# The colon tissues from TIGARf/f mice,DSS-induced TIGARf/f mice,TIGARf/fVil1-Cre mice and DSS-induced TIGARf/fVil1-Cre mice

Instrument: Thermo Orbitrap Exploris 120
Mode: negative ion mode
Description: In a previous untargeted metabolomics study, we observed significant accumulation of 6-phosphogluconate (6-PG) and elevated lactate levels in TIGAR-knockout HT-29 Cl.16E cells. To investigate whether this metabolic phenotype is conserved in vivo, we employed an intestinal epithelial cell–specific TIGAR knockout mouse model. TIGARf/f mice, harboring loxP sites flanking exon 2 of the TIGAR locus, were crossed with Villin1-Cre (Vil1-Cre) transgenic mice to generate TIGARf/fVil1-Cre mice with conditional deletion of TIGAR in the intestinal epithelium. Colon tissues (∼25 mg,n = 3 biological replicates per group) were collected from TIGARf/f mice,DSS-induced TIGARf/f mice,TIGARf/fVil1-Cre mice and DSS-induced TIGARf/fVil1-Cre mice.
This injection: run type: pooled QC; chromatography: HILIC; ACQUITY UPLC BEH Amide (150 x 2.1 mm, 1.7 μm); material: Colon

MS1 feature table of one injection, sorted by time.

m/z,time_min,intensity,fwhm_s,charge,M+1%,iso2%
203.087,0.07,2.8e5,16,-,-,-
80.002,0.13,1.6e5,2,-,-,-
119.017,0.19,4.4e5,8,-,-,-
117.929,0.22,6.2e5,5,-,-,-
145.027,0.22,1.8e5,3,-,-,-
119.947,0.23,3.5e5,44,-,-,-
117.929,0.31,6.3e5,5,-,-,-
117.929,0.34,6.0e5,4,-,-,-
145.027,0.41,2.1e5,2,-,-,-
80.002,0.41,1.5e5,3,-,-,-
117.929,0.42,6.1e5,4,-,-,-
85.004,0.57,1.1e6,3,-,-,-
117.929,0.57,5.9e5,10,-,-,-
117.929,0.65,5.8e5,5,-,-,-
348.038,0.66,1.9e5,4,-,-,-
266.022,0.67,3.1e5,3,-,-,-
305.033,0.69,6.2e5,2,-,-,-
210.006,0.69,6.1e5,2,-,-,-
190.016,0.69,1.5e5,2,-,-,-
179.024,0.71,5.3e5,3,-,-,-
169.016,0.71,3.8e5,2,-,-,-
146.000,0.71,3.3e5,2,-,-,-
165.020,0.71,2.3e5,4,-,-,-
160.038,0.72,2.4e5,2,-,-,-
209.023,0.72,2.3e5,2,-,-,-
145.027,0.72,2.1e5,2,-,-,-
80.002,0.72,2.0e5,2,-,-,-
527.211,0.73,7.6e5,2,-,-,-
383.010,0.73,3.9e5,2,-,-,-
340.004,0.73,3.0e5,2,-,-,-
90.010,0.73,2.2e5,4,-,-,-
181.016,0.73,1.6e5,3,-,-,-
161.022,0.73,1.3e5,5,-,-,-
148.999,0.74,8.1e5,2,-,-,-
489.259,0.74,6.9e5,2,-,-,-
393.137,0.74,6.0e5,3,1,20,-
98.949,0.74,3.3e5,2,-,-,-
451.179,0.74,2.6e5,2,-,-,-
187.026,0.74,1.8e5,2,-,-,-
210.994,0.75,4.3e5,3,-,-,-
79.957,0.76,9.7e5,3,-,-,-
239.067,0.76,2.8e5,4,-,-,-
112.999,0.76,1.7e5,4,-,-,-
509.330,0.76,1.2e5,2,-,-,-
459.291,0.76,1.0e5,2,-,-,-
489.277,0.77,1.0e6,3,1,33,-
202.966,0.77,9.6e5,2,-,-,-
123.009,0.77,8.6e5,2,-,-,-
351.038,0.77,3.0e5,4,-,-,-
185.010,0.77,2.8e5,4,-,-,-
285.117,0.77,1.9e5,2,-,-,-
341.179,0.77,1.8e5,2,-,-,-
659.268,0.77,1.8e5,2,1,41,-
485.281,0.77,1.4e5,3,-,-,-
88.970,0.79,8.2e5,2,-,-,-
93.009,0.79,3.8e5,2,-,-,-
115.981,0.79,3.2e5,2,-,-,-
183.013,0.79,3.1e5,3,-,-,-
204.981,0.79,2.3e5,3,-,-,-
525.195,0.79,1.8e5,3,-,-,-
393.987,0.80,3.5e5,2,-,-,-
234.984,0.80,2.5e5,2,-,-,-
211.036,0.80,2.0e5,2,-,-,-
109.029,0.81,3.6e5,2,-,-,-
200.986,0.81,3.4e5,2,-,-,-
439.286,0.81,1.6e5,6,-,-,-
230.997,0.82,8.8e5,2,-,-,-
215.002,0.82,4.8e5,2,-,-,-
351.018,0.82,4.1e5,2,-,-,-
462.205,0.82,2.2e5,2,-,-,-
465.340,0.82,2.1e5,5,-,-,-
184.984,0.82,2.0e5,5,-,-,-
244.997,0.82,1.9e5,2,-,-,-
534.262,0.83,3.1e5,2,-,-,-
295.839,0.83,2.8e5,2,-,-,-
320.036,0.83,1.4e5,3,-,-,-
349.241,0.83,1.4e5,4,-,-,-
395.262,0.83,1.2e5,3,-,-,-
661.439,0.84,1.0e6,2,-,-,-
355.191,0.84,7.7e5,2,-,-,-
197.020,0.84,6.6e5,2,-,-,-
232.987,0.84,1.6e5,4,-,-,-
307.195,0.85,2.3e5,2,-,-,-
335.023,0.85,2.2e5,3,-,-,-
351.221,0.85,1.1e5,3,-,-,-
375.181,0.86,1.1e6,2,-,-,-
366.028,0.86,8.2e5,2,1,20,-
378.156,0.86,5.9e5,3,-,-,-
355.158,0.86,5.3e5,2,-,-,-
558.260,0.87,1.1e6,2,-,-,-
279.164,0.87,9.6e5,2,-,-,-
117.929,0.87,7.4e5,15,-,-,-
290.140,0.87,2.8e5,4,-,-,-
96.960,0.87,2.5e5,2,-,-,-
96.959,0.87,2.4e5,2,-,-,-
242.966,0.87,2.2e5,13,-,-,-
144.032,0.87,1.8e5,5,-,-,-
227.074,0.87,1.2e5,5,-,-,-
159.042,0.87,1.2e5,3,-,-,-
915.599,0.88,8.8e5,3,1,64,-
550.282,0.88,6.4e5,2,-,-,-
641.091,0.88,5.1e5,4,1,36,-
477.304,0.88,4.6e5,2,-,-,-
629.310,0.88,4.6e5,2,-,-,-
683.101,0.88,1.9e5,2,-,-,-
203.023,0.88,1.9e5,3,-,-,-
250.976,0.88,1.7e5,6,-,-,-
363.017,0.89,9.8e5,2,-,-,-
153.019,0.89,9.8e5,2,-,-,-
224.022,0.89,6.6e5,2,-,-,-
285.135,0.89,2.5e5,2,-,-,-
337.039,0.89,1.6e5,5,-,-,-
121.035,0.89,1.6e5,5,-,-,-
269.212,0.89,1.3e5,3,-,-,-
178.880,0.90,8.3e5,2,-,-,-
180.879,0.90,4.0e5,2,-,-,-
396.247,0.90,1.8e5,2,-,-,-
421.203,0.90,1.7e5,4,-,-,-
761.414,0.91,4.1e5,2,-,-,-
440.947,0.91,2.8e5,3,-,-,-
545.295,0.91,1.1e6,3,-,-,-
577.233,0.91,1.1e6,1,-,-,-
224.028,0.91,6.2e5,3,-,-,-
159.082,0.91,3.9e5,2,-,-,-
337.217,0.91,3.6e5,3,-,-,-
119.994,0.92,1.0e6,5,-,-,-
162.982,0.92,8.1e5,2,-,-,-
110.813,0.92,7.5e5,2,-,-,-
84.991,0.92,7.4e5,8,-,-,-
179.108,0.92,7.3e5,2,-,-,-
84.009,0.92,4.3e5,4,-,-,-
220.147,0.92,4.3e5,2,-,-,-
117.021,0.92,3.3e5,12,-,-,-
121.016,0.92,3.2e5,8,-,-,-
119.024,0.92,2.9e5,11,-,-,-
225.994,0.92,2.8e5,7,-,-,-
149.010,0.93,8.2e5,4,-,-,-
343.025,0.93,8.2e5,2,-,-,-
393.249,0.93,7.1e5,2,-,-,-
78.919,0.93,4.3e5,9,-,-,-
201.071,0.93,3.9e5,4,-,-,-
369.206,0.93,3.5e5,4,-,-,-
98.025,0.93,2.2e5,9,-,-,-
297.186,0.94,9.1e5,2,-,-,-
219.175,0.94,7.3e5,2,-,-,-
447.063,0.94,3.0e5,5,-,-,-
116.926,0.94,2.2e5,7,-,-,-
133.027,0.94,2.0e5,8,-,-,-
212.002,0.94,1.9e5,8,-,-,-
726.302,0.95,1.2e6,1,1,59,-
353.214,0.95,9.0e5,3,-,-,-
182.010,0.96,9.9e5,4,-,-,-
762.508,0.96,8.2e5,2,-,-,-
255.021,0.96,8.0e5,2,-,-,-
457.227,0.96,6.0e5,2,-,-,-
431.260,0.96,9.8e5,2,-,-,-
424.177,0.96,8.9e5,2,-,-,-
203.002,0.96,5.8e5,5,-,-,-
242.176,0.96,5.5e5,4,-,-,-
80.002,0.96,5.3e5,12,-,-,-
160.038,0.96,5.0e5,8,-,-,-
216.880,0.96,4.1e5,5,-,-,-
89.024,0.96,3.4e5,4,-,-,-
217.878,0.96,3.4e5,9,-,-,-
218.877,0.96,3.3e5,6,-,-,-
169.877,0.96,2.6e5,3,-,-,-
288.995,0.96,2.1e5,8,-,-,-
225.951,0.96,2.0e5,10,-,-,-
82.028,0.96,1.6e5,3,-,-,-
165.092,0.96,1.4e5,5,-,-,-
217.072,0.97,1.1e6,2,-,-,-
225.025,0.97,1.1e6,2,-,-,-
410.221,0.97,9.4e5,1,-,-,-
557.406,0.97,8.1e5,2,-,-,-
203.074,0.97,7.8e5,2,-,-,-
285.135,0.97,7.6e5,2,-,-,-
401.090,0.97,7.5e5,2,-,-,-
240.059,0.97,7.1e5,2,-,-,-
908.407,0.97,6.1e5,2,-,-,-
418.105,0.97,5.8e5,2,-,-,-
234.150,0.97,5.2e5,2,-,-,-
445.279,0.97,4.6e5,2,-,-,-
161.022,0.97,4.0e5,7,-,-,-
305.159,0.97,3.4e5,2,-,-,-
190.859,0.97,3.4e5,4,-,-,-
255.124,0.97,2.7e5,11,-,-,-
212.075,0.97,2.6e5,7,-,-,-
227.074,0.97,2.5e5,4,-,-,-
299.026,0.98,8.4e5,2,-,-,-
526.281,0.98,7.0e5,2,-,-,-
489.190,0.98,6.7e5,4,-,-,-
91.030,0.98,5.2e5,3,-,-,-
134.895,0.98,5.2e5,9,-,-,-
244.897,0.98,5.0e5,11,-,-,-
217.960,0.98,4.5e5,10,-,-,-
421.153,0.98,4.5e5,2,-,-,-
112.015,0.98,3.2e5,10,-,-,-
276.943,0.98,3.0e5,4,-,-,-
273.134,0.98,2.7e5,4,-,-,-
499.358,0.98,2.4e5,7,-,-,-
